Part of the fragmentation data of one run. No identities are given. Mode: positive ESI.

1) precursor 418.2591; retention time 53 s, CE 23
101.0346,1.000;88.9782,0.986;51.9494,0.918;342.0203,0.880

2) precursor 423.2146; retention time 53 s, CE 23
423.2138,1.000;202.0894,0.079;186.0241,0.055;420.7942,0.052;255.7153,0.051;216.2437,0.050;417.7587,0.049

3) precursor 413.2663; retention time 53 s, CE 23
413.2660,1.000;119.9693,0.162;369.9291,0.151;384.8618,0.140;303.2778,0.134;104.0464,0.132;200.1395,0.129;197.0498,0.126

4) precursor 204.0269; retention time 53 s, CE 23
204.0269,1.000;167.8932,0.124;106.8605,0.112

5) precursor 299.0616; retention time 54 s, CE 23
225.1281,1.000;280.7188,0.574;214.2568,0.574;257.2872,0.572;232.8381,0.553;123.0187,0.550;62.9005,0.536;51.9139,0.477

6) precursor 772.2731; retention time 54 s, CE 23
134.5219,1.000;127.7532,0.990;84.0546,0.984;160.2994,0.963;141.4850,0.946;167.7302,0.915;134.8076,0.891;390.2114,0.889;150.7406,0.863;162.8085,0.821

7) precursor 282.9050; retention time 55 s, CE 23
228.9649,1.000;102.8545,0.441;119.0696,0.421

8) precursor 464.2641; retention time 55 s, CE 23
228.9647,1.000;139.0177,0.792;88.9782,0.701;197.8444,0.646;164.8404,0.631;50.9395,0.625;95.8931,0.590

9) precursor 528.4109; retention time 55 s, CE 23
257.3164,1.000;168.8243,0.955;333.7724,0.917;115.1130,0.914;458.9977,0.894;135.1109,0.802

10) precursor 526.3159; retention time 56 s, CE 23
84.0285,1.000;332.0982,0.941;217.1567,0.931;424.7661,0.924;80.9311,0.920;392.2982,0.846;126.0501,0.844

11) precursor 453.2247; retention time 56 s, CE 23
453.2244,1.000;228.9629,0.734;262.8894,0.201;207.9618,0.161;65.9640,0.150

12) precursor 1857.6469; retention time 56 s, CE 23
228.9711,1.000;1630.8462,0.387;1683.9266,0.340;334.8335,0.311;305.3102,0.307;1764.9944,0.291;1179.9779,0.283;312.8558,0.278;298.1346,0.255;291.5902,0.248

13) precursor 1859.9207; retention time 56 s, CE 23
202.0893,1.000;169.6062,0.804;508.0961,0.671;498.9660,0.660;265.5454,0.634;182.5155,0.630;205.7567,0.621;214.1780,0.604

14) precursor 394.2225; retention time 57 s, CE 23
229.8182,1.000;228.9601,0.959;296.2295,0.887;120.0351,0.830;92.0231,0.780;82.8969,0.777

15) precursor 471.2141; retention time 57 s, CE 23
471.2138,1.000;88.9783,0.154;314.8759,0.126;306.8542,0.119;426.7921,0.119;285.8105,0.114;334.9990,0.114

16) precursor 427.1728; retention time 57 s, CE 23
427.1734,1.000;154.8093,0.226;233.8903,0.198;403.4850,0.195;189.1269,0.184

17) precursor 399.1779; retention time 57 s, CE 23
399.1777,1.000;228.9660,0.094;276.9372,0.023;231.8893,0.020

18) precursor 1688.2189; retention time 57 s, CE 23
228.9721,1.000;202.0894,0.764;228.9574,0.692;1447.4901,0.483;606.2961,0.431;164.8870,0.416;1493.3805,0.416;346.4005,0.398;275.5474,0.379;241.8190,0.364

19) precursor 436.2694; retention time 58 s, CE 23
88.9782,1.000;391.2732,0.837;95.1032,0.834;345.1774,0.813;52.9777,0.801;425.4235,0.794;101.9387,0.764;92.8737,0.726

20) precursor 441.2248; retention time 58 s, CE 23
441.2244,1.000;202.0895,0.062;124.0252,0.038;125.8628,0.036;266.2609,0.036;314.9804,0.036;405.8347,0.035;62.0516,0.029

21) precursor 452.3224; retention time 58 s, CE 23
107.5750,1.000;51.2068,0.987;127.1033,0.985;168.2452,0.968;412.3062,0.949;52.5004,0.934;83.5001,0.916;114.5695,0.914;119.5805,0.911;72.5783,0.899

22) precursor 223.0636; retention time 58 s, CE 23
223.0636,1.000;202.0895,0.263;98.9643,0.156;60.9879,0.153;69.0262,0.145

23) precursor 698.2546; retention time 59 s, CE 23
228.9677,1.000;92.9825,0.768;283.3006,0.674;93.9093,0.673;306.7087,0.627;145.9345,0.623;76.0613,0.621

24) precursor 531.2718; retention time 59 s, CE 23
531.2714,1.000;315.7812,0.228;452.8761,0.220;364.8543,0.204;239.2775,0.203;197.8208,0.202;193.1883,0.201;309.8908,0.192;169.1758,0.192;250.9138,0.190

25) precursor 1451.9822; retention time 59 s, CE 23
181.4327,1.000

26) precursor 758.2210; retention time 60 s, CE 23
299.0616,1.000;429.0894,0.637;503.1070,0.542;355.0700,0.447;415.0366,0.396;281.0511,0.348;359.0285,0.318;221.0844,0.241;239.0957,0.208;149.0450,0.112

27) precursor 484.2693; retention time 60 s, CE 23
484.2753,1.000;88.9781,0.430;228.9636,0.423;231.9259,0.349;64.9782,0.320;74.9556,0.293;63.9023,0.292;56.9756,0.276

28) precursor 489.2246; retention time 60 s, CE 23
489.2249,1.000;202.0894,0.088;228.9697,0.062;93.9892,0.050;129.0456,0.048;200.9360,0.048;84.0636,0.046

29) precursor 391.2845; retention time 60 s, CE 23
80.9179,1.000;113.0428,0.989;310.2251,0.963;193.9618,0.899;83.9712,0.826

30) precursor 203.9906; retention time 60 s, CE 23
203.9903,1.000;106.6642,0.217;51.3286,0.207;56.6701,0.202;70.5776,0.195;165.7750,0.190;49.3214,0.182;142.7795,0.177;132.5696,0.176;93.5963,0.173

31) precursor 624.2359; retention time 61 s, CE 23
102.7450,1.000;371.8442,0.915;475.8590,0.867;103.0552,0.797;133.3364,0.793;213.4532,0.771;92.7557,0.746;90.5208,0.743;238.6814,0.742

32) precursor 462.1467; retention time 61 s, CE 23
347.1198,1.000;173.9533,0.979;57.9169,0.972;215.2390,0.970;282.2696,0.968;126.0790,0.934

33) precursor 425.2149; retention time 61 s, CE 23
425.2147,1.000;202.0778,0.946;187.9532,0.222;199.2097,0.196;350.7539,0.187;81.9522,0.167;161.8711,0.166;61.0607,0.162

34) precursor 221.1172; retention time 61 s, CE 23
221.1172,1.000;202.0778,0.251;90.9767,0.194

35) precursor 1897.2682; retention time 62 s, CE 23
202.0779,1.000;851.9651,0.218;926.3557,0.212;388.7195,0.203;1871.2946,0.200;228.9616,0.194;226.1044,0.188;272.6897,0.188;473.8230,0.187;634.0162,0.185

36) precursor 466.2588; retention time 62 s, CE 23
202.0782,1.000;203.0813,0.236;228.9625,0.224;199.2024,0.206;436.9793,0.194;382.1756,0.172;302.2650,0.171;64.9012,0.171

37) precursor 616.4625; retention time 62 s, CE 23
202.0777,1.000;68.1497,0.227;117.5100,0.205;163.9715,0.201;166.9626,0.198;250.5658,0.194;136.3957,0.188;157.2202,0.179;88.3922,0.170

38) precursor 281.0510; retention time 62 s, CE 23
202.0776,1.000;281.0517,0.786;139.0399,0.198;212.8581,0.189;132.8374,0.187;56.0032,0.184;183.9681,0.179;266.8429,0.165

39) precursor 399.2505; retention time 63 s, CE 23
202.0777,1.000;140.9569,0.142;285.7788,0.141;198.0621,0.135;188.2200,0.120;73.9394,0.118

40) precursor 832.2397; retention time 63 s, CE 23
355.0705,1.000;202.0781,0.746;299.0614,0.233;429.0891,0.231;221.0850,0.216;239.0950,0.142;281.0515,0.136;228.9607,0.135;415.0383,0.131;503.1079,0.118

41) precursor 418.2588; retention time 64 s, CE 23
202.0894,1.000;98.9520,0.756;228.9696,0.721;68.0860,0.629;245.1426,0.623;223.0540,0.596;290.9786,0.554

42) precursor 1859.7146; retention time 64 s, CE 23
202.0894,1.000;348.6877,0.698;207.2476,0.655;240.8146,0.645;1072.2134,0.572;330.2643,0.566;412.0504,0.538

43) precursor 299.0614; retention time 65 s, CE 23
225.1272,1.000;202.0894,0.787;107.0416,0.475;266.0381,0.452;201.7641,0.444;255.8553,0.421

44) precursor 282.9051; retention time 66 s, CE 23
228.9646,1.000;51.9743,0.397;211.1889,0.396;196.1978,0.389;209.2552,0.358

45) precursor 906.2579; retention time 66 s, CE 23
429.0907,1.000;355.0696,0.861;417.9790,0.717;228.8992,0.710;768.7345,0.688;165.0111,0.683;143.9422,0.641;466.7796,0.614;171.0898,0.613

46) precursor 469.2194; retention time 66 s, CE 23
469.2189,1.000;234.8229,0.278;116.0900,0.266;280.0365,0.257

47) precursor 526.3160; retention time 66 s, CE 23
228.9622,1.000;111.9972,0.223;299.9161,0.220;82.0382,0.200

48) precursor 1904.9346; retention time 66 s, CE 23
202.0892,1.000;228.9653,0.811;1524.6113,0.695;900.5919,0.646;1153.4456,0.641;337.2865,0.600;571.3150,0.599;172.4983,0.587;1213.2513,0.559;254.8243,0.545

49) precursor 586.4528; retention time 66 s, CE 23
228.9732,1.000;483.6582,0.322;387.1346,0.270;389.8514,0.253

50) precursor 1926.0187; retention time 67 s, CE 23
845.8610,1.000;1837.1219,0.900;159.1557,0.887;263.0713,0.879;1714.9731,0.839;1699.5685,0.814;584.9515,0.813;179.3266,0.792;430.3608,0.756;158.1093,0.754

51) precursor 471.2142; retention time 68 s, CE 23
471.2128,1.000;228.9727,0.314;228.9578,0.266;301.9256,0.175;56.0184,0.166;180.7976,0.148;281.2387,0.141;215.8161,0.136;56.9006,0.131;323.7361,0.124

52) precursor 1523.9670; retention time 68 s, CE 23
202.0894,1.000;778.7045,0.719;1091.7343,0.634;847.9846,0.616;743.7228,0.593;548.4809,0.558;912.7415,0.549;181.8059,0.536;179.1424,0.505

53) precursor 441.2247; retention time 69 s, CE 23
441.2245,1.000;320.2196,0.040;228.9658,0.039;183.9527,0.034;83.0545,0.034;328.7383,0.034

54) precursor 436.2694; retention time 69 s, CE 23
379.7307,1.000;291.7834,0.950;70.0631,0.850;88.9783,0.832;120.8442,0.811;65.0007,0.806

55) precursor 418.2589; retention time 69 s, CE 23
88.9780,1.000;263.0078,0.838;100.9537,0.830;64.9774,0.802;156.9257,0.697;81.9401,0.646;116.8636,0.632;163.0086,0.590;86.0350,0.581;54.9417,0.551

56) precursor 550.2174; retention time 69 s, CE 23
454.5200,1.000;499.0744,0.964;272.2062,0.886;141.0172,0.791;77.0785,0.656

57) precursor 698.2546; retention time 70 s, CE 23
295.1039,1.000;637.8329,0.833;624.3109,0.806;228.9624,0.702;155.0602,0.657;564.4825,0.656;649.9647,0.652;239.0934,0.649

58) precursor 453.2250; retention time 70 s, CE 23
453.2251,1.000;202.0895,0.390;228.9679,0.246;425.4271,0.229;335.6522,0.216;332.8040,0.215;180.8988,0.200;159.9999,0.197;102.0234,0.194;106.9049,0.183

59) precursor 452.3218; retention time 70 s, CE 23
88.9783,1.000;68.6811,0.949;60.2627,0.914;397.2950,0.894;50.3050,0.882;176.5021,0.846;56.3552,0.833;218.4307,0.832;52.6178,0.769;60.1330,0.760

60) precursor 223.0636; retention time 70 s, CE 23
223.0641,1.000;160.9916,0.176;56.0254,0.171;198.0655,0.169;65.9487,0.164;143.9957,0.160

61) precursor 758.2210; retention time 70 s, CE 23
299.0617,1.000;429.0887,0.599;503.1073,0.471;415.0367,0.427;281.0507,0.401;355.0699,0.381;359.0279,0.347;239.0954,0.153;149.0451,0.124;221.0845,0.093

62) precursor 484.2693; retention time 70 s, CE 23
484.2750,1.000;202.0895,0.536;228.9693,0.287;236.1555,0.249;60.9547,0.246;424.7034,0.234;203.0698,0.228

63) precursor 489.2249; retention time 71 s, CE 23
489.2254,1.000;139.1833,0.058;458.7120,0.057;379.3556,0.057;373.8626,0.055;228.9607,0.054;236.8667,0.054;59.0663,0.051;59.8937,0.051;109.9437,0.049

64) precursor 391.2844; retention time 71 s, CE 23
228.9618,1.000;271.0551,0.750;88.9465,0.718;107.9505,0.715;274.9969,0.714;77.9358,0.695

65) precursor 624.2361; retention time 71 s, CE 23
228.9659,1.000;170.8460,0.895;215.8452,0.878;344.3818,0.855;202.9919,0.819;107.0957,0.787;279.2896,0.776

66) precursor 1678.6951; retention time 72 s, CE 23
1497.7158,1.000;1165.1730,0.968;1466.3811,0.957;971.3839,0.956;1329.9098,0.952;579.2693,0.913;980.9971,0.886;428.0853,0.882;526.1896,0.869;465.4194,0.860

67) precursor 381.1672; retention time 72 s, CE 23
381.1668,1.000;202.0894,0.098;335.7778,0.063;312.9914,0.063;365.6518,0.062;220.2462,0.060;70.0657,0.059;359.2542,0.058;101.9701,0.054

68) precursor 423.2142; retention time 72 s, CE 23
423.2137,1.000;88.9781,0.060;389.7630,0.059;78.9890,0.056;248.0181,0.056;175.8772,0.055;296.2556,0.051

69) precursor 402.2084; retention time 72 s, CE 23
96.0966,1.000;247.9965,0.985;90.9072,0.912;293.6786,0.865;252.2737,0.855;135.0307,0.854;294.8282,0.853;203.8869,0.831;72.8930,0.827;173.9894,0.816

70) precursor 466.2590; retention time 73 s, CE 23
228.9643,1.000;67.0211,0.811;262.1616,0.796;443.3459,0.754;194.2227,0.732;76.9381,0.706;56.0400,0.672

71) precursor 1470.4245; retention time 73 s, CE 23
428.6277,1.000;471.3991,0.990

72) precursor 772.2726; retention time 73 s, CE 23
309.7518,1.000;80.9479,0.823;355.9547,0.752;545.6448,0.744;241.1509,0.719

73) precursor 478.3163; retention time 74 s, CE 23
228.9664,1.000;61.9673,0.251;275.9684,0.248;176.2165,0.239;109.8923,0.239;65.0527,0.235;238.9534,0.213;54.0274,0.211

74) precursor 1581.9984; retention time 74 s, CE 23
228.9712,1.000;228.9559,0.573;202.0895,0.523;722.8586,0.307;589.1268,0.305;815.5122,0.304;418.6434,0.302;258.7000,0.289

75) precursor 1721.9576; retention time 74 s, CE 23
202.0893,1.000;931.9481,0.699;419.2624,0.601;1608.0330,0.595;1125.6605,0.589;270.6407,0.587;1131.2825,0.556;925.5889,0.554;1442.4071,0.552;523.1631,0.549

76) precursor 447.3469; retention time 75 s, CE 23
262.1062,1.000;239.1958,0.984;300.9159,0.939;162.1136,0.931;100.9137,0.889;73.0649,0.856;429.1462,0.843;112.1218,0.831;60.0897,0.822

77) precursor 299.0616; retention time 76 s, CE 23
299.0628,1.000;246.9476,0.833;57.0557,0.820;260.1187,0.808;75.9035,0.743;130.8762,0.741;151.0638,0.731;258.9603,0.716;220.2440,0.697;74.0151,0.690

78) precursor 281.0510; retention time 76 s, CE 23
281.0517,1.000;202.0895,0.636;88.9784,0.416;143.0457,0.317;209.1874,0.297

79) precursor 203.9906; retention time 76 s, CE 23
203.9906,1.000;85.9401,0.166;88.9783,0.152;193.1003,0.144;152.1852,0.139;198.0722,0.139;152.1946,0.125

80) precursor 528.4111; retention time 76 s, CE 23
202.0895,1.000;153.0338,0.614;57.9830,0.441;489.9422,0.439;76.0378,0.431

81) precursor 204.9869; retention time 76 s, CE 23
204.9868,1.000;88.9782,0.178;151.0772,0.109

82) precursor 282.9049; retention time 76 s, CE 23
228.9631,1.000;209.1196,0.580;66.2285,0.545;196.2816,0.510;183.3552,0.460;54.2085,0.446;54.4008,0.437

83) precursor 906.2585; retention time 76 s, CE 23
202.0775,1.000;429.0887,0.401;141.1803,0.209;355.0701,0.208;648.4976,0.201;179.0864,0.194;779.3115,0.193;378.6927,0.193;214.8570,0.191;373.2554,0.184

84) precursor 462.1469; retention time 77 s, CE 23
202.0783,1.000;228.9624,0.786;79.8756,0.243;142.8578,0.216;413.1240,0.192;219.1475,0.186;58.9373,0.179

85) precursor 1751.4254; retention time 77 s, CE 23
202.0781,1.000;228.9697,0.751;716.7224,0.234;203.0852,0.234;203.4174,0.230;170.4180,0.229;188.8367,0.218;348.3492,0.213;308.7010,0.212;730.1028,0.210

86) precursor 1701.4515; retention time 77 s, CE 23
202.0780,1.000;228.9724,0.415;1444.9861,0.309;483.9448,0.292;314.6415,0.276;232.0269,0.267;262.4366,0.257;269.6228,0.233

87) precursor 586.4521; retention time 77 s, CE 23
202.0778,1.000;389.6974,0.241;62.1800,0.212;142.3425,0.211;139.6074,0.196;110.2428,0.189;62.2738,0.178

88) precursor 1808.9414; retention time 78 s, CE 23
202.0778,1.000;1558.4276,0.198;273.6538,0.189;209.6855,0.188;1235.1267,0.182;246.8430,0.181;172.7475,0.179;1061.8723,0.168;218.8557,0.160

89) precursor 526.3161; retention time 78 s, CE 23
400.2708,1.000;440.9499,0.967;365.2617,0.866;64.9294,0.718;314.6914,0.713

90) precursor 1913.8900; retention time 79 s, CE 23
202.0781,1.000;228.9641,0.792;157.0477,0.206;201.9930,0.193;281.6947,0.187;794.9962,0.182;259.2931,0.182;164.3691,0.157

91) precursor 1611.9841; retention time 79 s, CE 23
202.0778,1.000;201.1781,0.215;1297.5972,0.214;1420.0754,0.206;1448.1587,0.202;700.9728,0.198;239.8029,0.193;287.4653,0.190;393.9742,0.183;195.8267,0.181

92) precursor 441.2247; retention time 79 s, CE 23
441.2245,1.000;76.0545,0.038;153.0528,0.037;335.4126,0.036;310.3104,0.034;50.9240,0.033;51.0813,0.033;135.0157,0.033

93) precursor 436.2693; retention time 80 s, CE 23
88.9780,1.000;103.1054,0.764;129.9178,0.750;268.7243,0.721;103.0823,0.696

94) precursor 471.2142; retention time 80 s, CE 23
471.2131,1.000;314.7357,0.172;214.9743,0.166;125.8685,0.146;80.0661,0.144;387.2312,0.143

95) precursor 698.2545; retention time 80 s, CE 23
294.8213,1.000;644.1705,0.984;120.3944,0.955;97.8085,0.946;122.5238,0.908;78.1594,0.803;101.7825,0.792

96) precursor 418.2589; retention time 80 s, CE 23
228.9601,1.000;228.9751,0.577;333.1258,0.393;141.9000,0.380;93.0502,0.373;63.8867,0.369

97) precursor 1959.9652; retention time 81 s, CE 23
1241.1230,1.000;1343.4360,0.910;1548.3081,0.892;741.1129,0.845;302.9425,0.829;171.4965,0.798;257.3026,0.787;327.7704,0.765;349.1041,0.732

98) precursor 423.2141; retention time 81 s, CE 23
58.5342,1.000;50.9582,0.961;386.4213,0.930;206.1962,0.909;56.1524,0.897;104.6532,0.857;52.8876,0.840;165.3770,0.831;131.8004,0.818

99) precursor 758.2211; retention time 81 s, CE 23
299.0617,1.000;429.0882,0.629;355.0703,0.546;415.0360,0.498;503.1067,0.492;281.0511,0.404;359.0289,0.386;239.0954,0.171;221.0849,0.162;225.0433,0.144

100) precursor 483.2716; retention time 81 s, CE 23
364.3171,1.000;384.9088,0.924;333.2393,0.859;278.7409,0.823

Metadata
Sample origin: Homo sapiens
MS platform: Thermo Orbitrap Exploris 240
Sample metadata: treatment: HCMV infection (TB40/E-GFP); strain: HFF-hTERT fibroblasts; material: cultured fibroblast cells; time: 72 hours post infection
Title: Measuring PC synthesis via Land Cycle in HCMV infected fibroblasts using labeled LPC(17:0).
